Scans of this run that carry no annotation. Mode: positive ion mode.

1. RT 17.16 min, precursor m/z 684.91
252.52: 2 | 268.99: 1 | 294.65: 5 | 297.90: 3 | 317.35: 1 | 340.83: 1
348.20: 2 | 354.66: 13 | 358.48: 33 | 359.53: 8 | 369.71: 1 | 372.40: 7
373.67: 3 | 386.23: 3 | 387.18: 3 | 389.72: 2 | 428.69: 100 | 429.74: 52
444.74: 2 | 445.81: 1 | 447.29: 2 | 460.53: 2 | 461.40: 4 | 488.80: 1
496.83: 1 | 506.69: 1 | 542.85: 1 | 557.18: 2 | 572.76: 4 | 620.26: 2
666.38: 1 | 685.11: 3

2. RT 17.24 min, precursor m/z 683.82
224.65: 1 | 252.79: 1 | 266.86: 1 | 268.79: 2 | 284.60: 3 | 298.77: 5
325.12: 2 | 354.71: 11 | 357.83: 3 | 358.44: 22 | 370.60: 2 | 372.26: 5
378.44: 1 | 386.43: 2 | 428.02: 2 | 428.74: 100 | 444.69: 2 | 446.35: 5
459.16: 1 | 460.55: 5 | 474.94: 1 | 558.55: 2 | 562.30: 2

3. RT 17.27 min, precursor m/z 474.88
222.45: 4 | 240.20: 3 | 316.79: 16 | 333.94: 2 | 334.54: 81 | 342.53: 4
347.55: 3 | 348.58: 28 | 349.89: 5 | 350.51: 3 | 351.19: 16 | 352.26: 100
356.64: 4 | 362.65: 40 | 363.49: 3 | 364.41: 4 | 365.59: 14 | 366.40: 41
368.46: 3 | 369.73: 2 | 375.23: 4 | 376.57: 3 | 377.77: 6 | 378.48: 5
379.89: 57 | 380.53: 31 | 383.06: 2 | 393.00: 8 | 394.33: 65 | 410.73: 3
411.77: 3 | 425.48: 6 | 426.13: 7 | 460.68: 3 | 464.41: 4 | 474.80: 42

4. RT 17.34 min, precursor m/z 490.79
238.41: 5 | 249.08: 11 | 265.03: 7 | 266.57: 78 | 280.47: 9 | 281.54: 3
313.42: 11 | 328.40: 1 | 350.51: 6 | 376.04: 6 | 377.60: 10 | 378.67: 100
385.85: 13 | 387.72: 3 | 391.37: 1 | 394.79: 4 | 395.75: 8 | 399.87: 1
401.61: 3 | 407.29: 5 | 408.93: 21 | 409.63: 7 | 410.31: 25 | 426.78: 11
429.71: 4 | 452.72: 2 | 468.70: 11 | 490.88: 23

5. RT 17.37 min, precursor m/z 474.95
268.36: 3 | 282.25: 8 | 316.22: 8 | 316.85: 24 | 332.50: 4 | 333.27: 9
334.52: 99 | 346.93: 5 | 347.91: 6 | 348.70: 26 | 350.49: 11 | 351.50: 31
352.42: 100 | 360.82: 3 | 361.58: 7 | 362.77: 65 | 364.60: 8 | 365.73: 17
366.40: 57 | 367.32: 5 | 374.69: 4 | 377.79: 6 | 379.42: 35 | 380.27: 81
382.43: 4 | 383.86: 3 | 393.38: 8 | 394.33: 71 | 395.07: 3 | 397.29: 5
403.85: 3 | 411.91: 7 | 422.85: 3 | 441.73: 3 | 442.61: 3 | 474.88: 74

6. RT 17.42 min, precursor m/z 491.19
230.42: 8 | 247.62: 4 | 248.83: 9 | 249.72: 2 | 266.62: 42 | 267.59: 2
280.30: 8 | 298.41: 3 | 331.91: 5 | 333.90: 8 | 338.93: 3 | 343.09: 11
345.76: 2 | 348.72: 2 | 350.21: 10 | 352.37: 6 | 354.36: 3 | 364.65: 3
370.71: 2 | 378.03: 2 | 378.67: 100 | 395.80: 4 | 406.25: 4 | 408.81: 2
409.55: 8 | 410.49: 8 | 411.58: 3 | 412.23: 3 | 423.45: 3 | 443.05: 1
454.55: 3 | 474.65: 3 | 477.03: 2 | 490.94: 27

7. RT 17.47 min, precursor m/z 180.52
82.45: 25 | 93.70: 30 | 94.95: 28 | 104.54: 37 | 120.02: 7 | 122.12: 4
122.84: 12 | 134.45: 14 | 137.78: 5 | 148.45: 75 | 149.35: 12 | 152.92: 25
162.66: 100 | 166.62: 17

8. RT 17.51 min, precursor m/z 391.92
112.45: 5 | 148.24: 1 | 148.87: 96 | 149.79: 3 | 162.98: 2 | 165.91: 2
166.66: 47 | 167.65: 2 | 180.67: 2 | 257.56: 1 | 258.74: 3 | 259.44: 2
260.36: 30 | 261.54: 1 | 277.49: 2 | 278.63: 100 | 279.60: 6

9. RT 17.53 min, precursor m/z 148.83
72.55: 3 | 92.65: 1 | 115.80: 6 | 116.58: 100 | 129.78: 7 | 132.86: 3
134.42: 21 | 148.69: 23

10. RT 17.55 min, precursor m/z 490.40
206.69: 9 | 234.81: 10 | 248.72: 4 | 262.11: 4 | 264.61: 6 | 266.50: 94
279.92: 14 | 284.12: 21 | 298.39: 14 | 328.85: 7 | 335.42: 3 | 367.86: 12
377.82: 14 | 378.60: 100 | 379.53: 7 | 386.22: 13 | 389.85: 3 | 394.85: 5
408.97: 39 | 410.15: 31 | 410.76: 8 | 431.78: 4 | 433.42: 11 | 457.75: 11
459.58: 19 | 472.94: 12 | 474.64: 9 | 480.60: 3 | 490.02: 7

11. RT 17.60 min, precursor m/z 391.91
112.60: 5 | 148.87: 90 | 149.85: 3 | 162.86: 2 | 166.65: 35 | 180.58: 3
258.87: 1 | 259.59: 4 | 260.39: 30 | 278.62: 100 | 279.76: 6 | 368.32: 1

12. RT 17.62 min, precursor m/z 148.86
72.84: 1 | 89.84: 1 | 101.79: 1 | 116.49: 100 | 119.85: 2 | 130.08: 2
130.84: 5 | 132.64: 2 | 133.75: 11 | 134.50: 15 | 135.55: 4 | 148.75: 29

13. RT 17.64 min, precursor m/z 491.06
205.98: 3 | 212.47: 2 | 244.89: 9 | 248.73: 2 | 262.76: 3 | 266.69: 79
279.18: 4 | 283.34: 4 | 284.20: 6 | 297.32: 2 | 298.16: 7 | 360.32: 7
360.97: 4 | 362.22: 11 | 364.63: 4 | 377.76: 6 | 378.67: 100 | 394.72: 5
395.50: 3 | 409.10: 4 | 410.20: 37 | 411.35: 5 | 413.00: 3 | 420.35: 6
424.34: 2 | 434.93: 5 | 444.91: 11 | 458.97: 32 | 462.41: 6 | 472.66: 7
476.10: 6 | 491.00: 32

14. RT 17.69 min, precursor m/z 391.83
112.34: 6 | 148.88: 100 | 162.88: 3 | 165.95: 2 | 166.66: 49 | 180.66: 4
258.44: 1 | 259.15: 3 | 259.79: 8 | 260.47: 35 | 277.75: 6 | 278.64: 97
279.60: 1

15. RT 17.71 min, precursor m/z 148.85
116.51: 100 | 130.14: 8 | 134.36: 14 | 148.71: 22

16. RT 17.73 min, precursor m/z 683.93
240.70: 1 | 252.51: 2 | 266.68: 5 | 268.83: 1 | 284.77: 2 | 298.37: 2
312.60: 1 | 340.99: 2 | 341.63: 2 | 354.76: 13 | 356.24: 4 | 358.30: 31
370.61: 1 | 372.06: 15 | 372.77: 3 | 385.80: 2 | 386.67: 3 | 412.89: 1
417.20: 2 | 418.29: 2 | 428.70: 100 | 444.53: 2 | 446.17: 1 | 459.65: 1
460.35: 4 | 520.44: 1 | 521.98: 2 | 568.10: 1 | 572.10: 1 | 608.38: 1
650.70: 1 | 684.01: 3

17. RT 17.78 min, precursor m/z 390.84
112.37: 4 | 120.85: 1 | 148.86: 100 | 149.62: 1 | 162.82: 3 | 166.63: 54
180.73: 4 | 258.60: 2 | 259.28: 2 | 260.32: 20 | 277.42: 1 | 278.64: 81

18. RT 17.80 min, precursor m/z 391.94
112.57: 4 | 148.84: 100 | 149.87: 3 | 162.78: 4 | 166.66: 39 | 167.69: 2
180.57: 2 | 259.33: 4 | 260.39: 36 | 277.44: 2 | 278.61: 91 | 279.62: 3

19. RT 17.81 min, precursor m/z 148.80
89.64: 5 | 102.54: 2 | 115.91: 15 | 116.55: 100 | 129.52: 9 | 133.76: 4
134.49: 28 | 148.86: 29

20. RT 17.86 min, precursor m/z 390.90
112.36: 5 | 148.26: 1 | 148.90: 100 | 162.79: 2 | 165.92: 3 | 166.64: 40
180.52: 5 | 259.80: 7 | 260.53: 10 | 277.63: 2 | 278.62: 77

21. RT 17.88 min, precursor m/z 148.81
83.69: 2 | 114.32: 1 | 115.33: 6 | 116.51: 100 | 129.23: 1 | 130.74: 5
132.12: 3 | 134.57: 19 | 136.48: 2 | 146.78: 3 | 148.71: 33

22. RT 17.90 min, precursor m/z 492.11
192.52: 6 | 236.50: 11 | 266.66: 31 | 267.72: 21 | 284.62: 17 | 298.70: 11
305.40: 15 | 334.46: 30 | 337.01: 14 | 340.50: 22 | 345.90: 25 | 349.35: 21
350.82: 25 | 351.99: 28 | 364.36: 8 | 366.75: 6 | 377.43: 46 | 378.64: 86
379.95: 58 | 384.04: 11 | 397.37: 21 | 407.57: 26 | 408.69: 11 | 409.96: 17
411.26: 100 | 412.01: 33 | 413.53: 24 | 417.59: 37 | 430.43: 11 | 436.26: 7
441.42: 31 | 446.78: 9 | 472.14: 6 | 472.96: 9 | 474.39: 9 | 491.93: 43

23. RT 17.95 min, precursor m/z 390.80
111.67: 1 | 112.64: 1 | 148.87: 100 | 162.84: 4 | 166.63: 50 | 180.51: 3
258.90: 3 | 260.38: 15 | 277.44: 3 | 278.62: 81

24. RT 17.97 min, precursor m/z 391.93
112.50: 5 | 148.87: 93 | 149.77: 4 | 162.78: 3 | 166.64: 51 | 180.60: 4
233.22: 1 | 258.08: 5 | 259.65: 9 | 260.42: 34 | 277.92: 6 | 278.64: 100
279.70: 4 | 320.02: 2

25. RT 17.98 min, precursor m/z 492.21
176.57: 9 | 266.71: 35 | 267.70: 19 | 283.94: 15 | 293.61: 3 | 300.50: 17
314.63: 8 | 348.54: 52 | 351.25: 3 | 352.39: 25 | 361.78: 6 | 364.68: 21
365.63: 28 | 371.32: 14 | 378.71: 42 | 379.85: 100 | 380.83: 16 | 394.46: 7
395.61: 7 | 396.77: 37 | 397.49: 4 | 400.49: 7 | 408.40: 6 | 410.74: 66
411.58: 18 | 412.50: 12 | 418.84: 5 | 428.55: 4 | 446.09: 6 | 446.91: 3
451.30: 18 | 473.91: 7 | 476.55: 17 | 477.36: 10 | 480.53: 3 | 492.35: 14

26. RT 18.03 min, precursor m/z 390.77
112.57: 4 | 148.86: 100 | 162.86: 4 | 166.66: 47 | 179.73: 1 | 180.71: 3
259.42: 3 | 260.41: 18 | 277.96: 2 | 278.66: 74

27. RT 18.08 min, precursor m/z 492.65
245.86: 24 | 266.57: 26 | 268.57: 100 | 281.74: 33 | 285.23: 14 | 298.21: 15
305.62: 40 | 335.53: 22 | 348.61: 9 | 349.25: 24 | 351.28: 10 | 352.29: 38
366.26: 20 | 369.26: 45 | 371.16: 12 | 375.79: 37 | 378.77: 68 | 379.66: 65
380.57: 91 | 383.50: 18 | 386.48: 10 | 396.84: 42 | 397.68: 43 | 398.30: 23
399.79: 15 | 403.21: 33 | 404.60: 29 | 408.53: 56 | 410.65: 97 | 411.45: 58
412.36: 49 | 417.36: 79 | 418.62: 27 | 427.44: 20 | 435.90: 22 | 450.44: 9

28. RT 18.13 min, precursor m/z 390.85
111.57: 1 | 112.44: 4 | 148.85: 100 | 162.82: 4 | 166.62: 48 | 180.65: 4
259.32: 2 | 260.30: 14 | 277.47: 1 | 278.60: 74

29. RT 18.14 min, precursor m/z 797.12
401.44: 37 | 424.26: 17 | 436.28: 36 | 582.09: 18 | 615.99: 14 | 683.40: 5
692.31: 20 | 713.97: 20 | 797.31: 100

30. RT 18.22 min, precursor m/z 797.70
377.80: 43 | 716.59: 56 | 728.93: 64 | 742.88: 55 | 745.92: 12 | 777.04: 75
779.21: 66 | 779.95: 14 | 781.60: 22 | 797.77: 100

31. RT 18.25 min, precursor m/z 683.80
238.45: 1 | 252.36: 1 | 266.71: 1 | 268.71: 2 | 284.48: 5 | 294.70: 3
298.62: 3 | 299.81: 1 | 325.03: 2 | 340.72: 4 | 354.76: 12 | 358.24: 31
372.34: 6 | 386.50: 3 | 413.19: 1 | 420.26: 3 | 428.08: 7 | 428.74: 100
444.73: 6 | 448.80: 2 | 460.42: 2 | 550.02: 1 | 553.85: 2 | 599.34: 1
651.89: 1 | 665.73: 1

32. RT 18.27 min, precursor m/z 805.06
412.94: 100 | 414.01: 87 | 477.90: 5 | 562.91: 2 | 596.16: 3 | 609.73: 5
624.41: 9 | 670.79: 5 | 715.73: 7 | 754.42: 6 | 759.10: 4 | 760.57: 7
761.89: 3 | 763.62: 5 | 772.22: 2 | 783.26: 3 | 804.85: 12

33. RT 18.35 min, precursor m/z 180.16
78.81: 11 | 104.87: 27 | 122.74: 28 | 147.77: 11 | 162.51: 100 | 166.49: 13
179.80: 8

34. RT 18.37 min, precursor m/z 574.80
314.39: 27 | 329.56: 15 | 339.05: 20 | 355.93: 10 | 361.87: 18 | 365.09: 30
378.43: 8 | 379.24: 7 | 382.72: 10 | 391.07: 6 | 395.07: 12 | 418.06: 50
425.32: 52 | 444.13: 4 | 449.45: 6 | 451.15: 16 | 461.97: 19 | 468.79: 16
470.16: 9 | 477.32: 8 | 483.91: 25 | 501.49: 16 | 523.80: 16 | 531.21: 46
541.72: 18 | 547.43: 8 | 552.28: 44 | 554.74: 33 | 556.18: 47 | 563.11: 7
574.81: 100

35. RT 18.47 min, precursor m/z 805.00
300.74: 2 | 412.97: 71 | 414.01: 100 | 435.15: 2 | 445.13: 3 | 576.98: 4
656.26: 2 | 660.83: 3 | 687.81: 2 | 758.68: 4 | 786.91: 1

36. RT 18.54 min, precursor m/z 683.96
224.76: 4 | 236.85: 2 | 250.77: 1 | 266.98: 4 | 268.62: 4 | 284.47: 4
294.52: 1 | 297.43: 1 | 298.65: 3 | 326.38: 1 | 340.60: 2 | 342.07: 1
354.83: 13 | 358.07: 29 | 358.67: 16 | 370.85: 3 | 372.50: 8 | 386.03: 3
387.36: 2 | 428.05: 2 | 428.74: 100 | 439.81: 1 | 444.81: 2 | 446.22: 2
460.15: 4 | 460.80: 2 | 488.76: 3 | 570.97: 1 | 590.88: 3 | 630.37: 1
639.63: 1 | 663.19: 2 | 664.36: 1 | 665.67: 1 | 667.07: 1 | 684.03: 4

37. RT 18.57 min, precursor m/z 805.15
297.58: 4 | 412.92: 70 | 413.92: 100 | 416.35: 4 | 478.92: 1 | 514.59: 1
641.12: 16 | 741.16: 13 | 768.26: 6 | 783.37: 4 | 804.85: 12

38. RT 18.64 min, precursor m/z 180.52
86.67: 14 | 92.81: 15 | 104.66: 38 | 108.75: 18 | 112.72: 21 | 122.80: 11
148.49: 43 | 152.81: 4 | 154.70: 16 | 162.75: 100 | 166.49: 9 | 177.70: 7

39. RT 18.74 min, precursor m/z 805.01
300.87: 3 | 412.91: 100 | 413.95: 84 | 545.60: 8 | 604.81: 3 | 805.25: 13

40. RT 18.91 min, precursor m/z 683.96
208.58: 1 | 238.58: 2 | 268.78: 2 | 284.60: 2 | 298.69: 2 | 324.83: 1
340.67: 4 | 342.29: 2 | 354.78: 11 | 356.16: 2 | 357.86: 7 | 358.47: 28
372.47: 6 | 386.38: 2 | 428.70: 100 | 444.76: 2 | 446.46: 1 | 460.32: 5
488.91: 1 | 503.47: 2 | 604.84: 2 | 675.39: 1 | 678.68: 2 | 683.97: 2

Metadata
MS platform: LCQ Advantage
Study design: Pseudomonas aeruginosa PA14 was grown with or without the bile acid taurolithocholic acid (TLCA) to see how it alters specialized metabolism. Extracts were separated into fractions A-G and analysed by tandem MS, with media-only and media plus TLCA controls.
Preparation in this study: Culture extracts fractionated into seven fractions (A-G), each run in triplicate; LC-MS/MS on an LCQ Advantage ion trap.
Sample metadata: treatment: untreated; run type: medium control
Study: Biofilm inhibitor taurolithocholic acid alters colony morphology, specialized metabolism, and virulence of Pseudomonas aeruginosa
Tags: Bile acids, biofilms, taurolithocholic acid
